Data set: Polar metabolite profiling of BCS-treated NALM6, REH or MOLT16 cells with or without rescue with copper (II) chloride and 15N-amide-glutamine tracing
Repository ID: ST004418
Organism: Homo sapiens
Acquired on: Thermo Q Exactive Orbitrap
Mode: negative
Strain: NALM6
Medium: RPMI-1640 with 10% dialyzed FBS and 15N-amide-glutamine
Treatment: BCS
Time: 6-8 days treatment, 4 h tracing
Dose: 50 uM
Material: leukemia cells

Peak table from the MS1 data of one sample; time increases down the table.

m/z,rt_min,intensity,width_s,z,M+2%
322.023,12.00,1.7e5,12,-,-
376.895,12.00,1.5e5,9,-,-
281.015,12.00,1.3e5,14,-,-
132.000,12.00,1.2e5,12,-,-
319.985,12.02,2.1e5,16,-,-
110.972,12.03,5.1e5,17,-,-
261.073,12.03,2.2e5,12,-,-
309.047,12.03,2.1e5,19,-,-
270.940,12.03,2.0e5,16,-,-
366.928,12.03,1.5e5,12,1,-
234.026,12.03,1.2e5,12,-,-
210.973,12.05,1.0e6,15,-,-
673.156,12.05,4.1e5,16,1,11
209.977,12.05,3.0e5,12,-,-
287.954,12.07,2.7e5,12,-,-
288.950,12.08,9.3e5,15,-,-
203.021,12.08,1.8e5,17,-,-
275.018,12.08,1.7e5,11,-,-
113.026,12.08,1.7e5,26,-,-
112.990,12.08,1.6e5,8,-,-
270.992,12.08,1.5e5,20,-,-
312.943,12.08,1.4e5,12,-,-
207.004,12.08,1.2e5,17,-,-
247.058,12.10,1.2e5,11,-,-
335.063,12.10,1.0e6,75,-,-
265.021,12.10,2.6e5,23,-,-
198.955,12.10,1.2e5,47,-,-
187.026,12.13,1.2e5,15,-,-
118.944,12.15,3.7e5,12,-,-
320.063,12.15,3.4e5,24,-,-
303.036,12.15,1.4e5,20,-,-
328.980,12.17,1.6e5,12,-,-
409.044,12.18,8.1e5,40,-,-
216.910,12.18,3.5e5,11,-,-
485.072,12.18,2.4e5,18,-,-
208.939,12.18,1.2e5,12,-,-
98.956,12.18,1.2e5,14,-,-
304.983,12.20,1.7e5,12,-,-
235.010,12.20,7.9e5,14,1,-
390.982,12.20,4.7e5,21,1,-
